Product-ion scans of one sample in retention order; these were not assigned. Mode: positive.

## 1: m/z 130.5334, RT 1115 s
68.9935	4
77.9989	32
87.0042	100
110.0202	6
113.9638	31

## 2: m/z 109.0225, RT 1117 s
77.0009	22
86.0065	100
95.0120	5

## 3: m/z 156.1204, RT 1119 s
59.0316	16
77.0419	31
87.0624	7
93.0368	12
105.0733	100
133.1045	38

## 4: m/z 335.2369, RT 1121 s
105.0699	9
119.0857	10
129.0700	13
131.0856	17
143.0860	10
187.1481	22
219.1177	16
232.1254	18
233.1324	56
247.1480	19
248.1554	19
261.1638	13
277.1960	28
289.1952	12
291.2119	18
303.2120	9
305.2267	14
335.2354	100

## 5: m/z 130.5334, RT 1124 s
77.9989	24
87.0042	100
96.0095	7
113.9639	34

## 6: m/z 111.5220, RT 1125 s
67.9902	5
75.9352	6
76.9953	6
79.9967	6
88.0043	72
89.0019	45
91.0057	30
97.0098	29
98.0075	35
100.0110	100

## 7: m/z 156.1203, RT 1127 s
59.0315	7
62.9900	4
77.0419	39
81.0003	4
87.0624	5
93.0368	13
105.0732	100
115.0944	5
128.0893	14
133.1045	31
156.1208	6

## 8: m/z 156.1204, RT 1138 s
59.0315	13
75.0265	4
77.0419	35
87.0624	4
105.0732	100
133.1044	27
139.0743	4

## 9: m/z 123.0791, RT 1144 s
82.0527	100
123.0800	11

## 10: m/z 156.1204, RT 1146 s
59.0315	6
62.9900	5
77.0419	37
87.0626	5
93.0369	14
105.0732	100
115.0942	6
128.0891	11
133.1045	28

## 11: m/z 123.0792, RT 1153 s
82.0527	100
123.0798	13

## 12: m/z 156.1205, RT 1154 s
59.0315	6
62.9902	4
77.0419	37
81.0004	4
87.0626	5
93.0368	10
105.0732	100
115.0944	6
128.0894	11
133.1046	29
156.1207	5

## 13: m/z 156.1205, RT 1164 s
59.0315	15
77.0419	33
87.0626	5
105.0732	100
133.1047	30

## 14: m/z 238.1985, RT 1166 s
59.0315	17
61.0108	13
73.0470	16
75.0263	11
77.0419	31
79.0212	10
91.0575	48
93.0368	17
100.0577	5
115.0939	7
133.1045	100
151.1150	5
156.1205	14
215.1828	46
238.1982	18

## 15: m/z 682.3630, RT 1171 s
50.8397	5
51.4364	4
52.1944	4
52.6824	4
56.2627	4
62.5536	5
78.6682	5
92.5717	11
124.8902	5
198.6455	7
637.3027	26
682.3645	100

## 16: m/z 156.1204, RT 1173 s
59.0314	6
62.9900	5
77.0419	36
87.0625	6
93.0369	12
98.0477	4
105.0732	100
128.0893	12
133.1046	31
156.1211	5

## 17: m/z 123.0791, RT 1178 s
82.0528	100
123.0803	19

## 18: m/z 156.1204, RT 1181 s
59.0315	10
75.0262	6
77.0419	35
87.0625	9
93.0369	10
105.0732	100
128.0892	6
133.1044	26

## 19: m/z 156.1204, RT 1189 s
59.0315	7
62.9900	5
77.0419	41
87.0625	6
93.0368	12
98.0478	8
105.0732	100
128.0891	12
133.1046	28
139.0742	5
156.1211	4

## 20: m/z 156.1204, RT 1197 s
59.0316	11
77.0419	31
87.0627	11
105.0732	100
128.0889	5
133.1045	32

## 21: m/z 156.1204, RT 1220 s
59.0315	14
75.0265	5
77.0419	39
87.0627	5
93.0367	5
98.0476	15
105.0732	100
110.0713	5
115.0941	4
133.1047	27
139.0744	8

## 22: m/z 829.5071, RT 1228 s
189.8931	2
353.8108	2
408.3208	4
563.7711	3
650.7465	3
743.4326	12
783.4656	41
811.5020	6
829.5083	100

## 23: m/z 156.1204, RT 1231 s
59.0315	6
62.9900	5
77.0419	37
81.0004	4
87.0628	5
93.0369	12
98.0477	14
105.0732	100
115.0945	4
128.0891	13
133.1045	28
139.0743	9
156.1206	4

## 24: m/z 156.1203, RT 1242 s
59.0315	7
77.0418	34
87.0626	6
93.0368	4
98.0477	6
105.0731	100
133.1042	33
139.0744	5

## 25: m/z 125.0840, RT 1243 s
70.0653	21
83.0606	28
84.0445	100
97.0763	18
125.0827	94

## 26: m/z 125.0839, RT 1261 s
56.0499	16
82.0653	15
83.0605	42
84.0444	40
84.0638	37
97.0761	37
108.0811	11
125.0830	100

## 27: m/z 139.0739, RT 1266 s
50.9756	4
57.0214	13
98.0476	100
116.0742	6

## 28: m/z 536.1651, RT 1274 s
73.0470	44
91.0576	49
149.0452	20
167.0556	41
225.0432	13
266.9985	20
281.0515	17
283.0299	22
299.0619	100
344.9774	18
359.0288	11
415.0377	35
503.1068	39
519.1411	35
536.1663	63

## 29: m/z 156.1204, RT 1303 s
57.0214	5
59.0315	8
77.0419	30
93.0368	8
98.0478	42
99.0925	5
105.0733	100
112.8879	5
133.1045	39
139.0738	24

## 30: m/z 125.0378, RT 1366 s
60.9580	100
61.0031	6
70.0083	6
72.0091	33
81.0143	86
84.0114	22
84.0444	25
90.0197	27
102.0223	76
120.0323	24

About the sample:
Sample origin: Camellia sinensis
Mass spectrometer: Thermo Q-Exactive Focus
Preparation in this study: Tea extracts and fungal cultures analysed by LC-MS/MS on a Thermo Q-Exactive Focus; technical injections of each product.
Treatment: Qian-liang tea
Time: 1 years storage
Material: dark tea leaves
Factory: Hunan Baishaxi Tea Factory Co. Ltd
Title: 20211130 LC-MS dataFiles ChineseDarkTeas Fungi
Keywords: Chinese dark teas, fungi
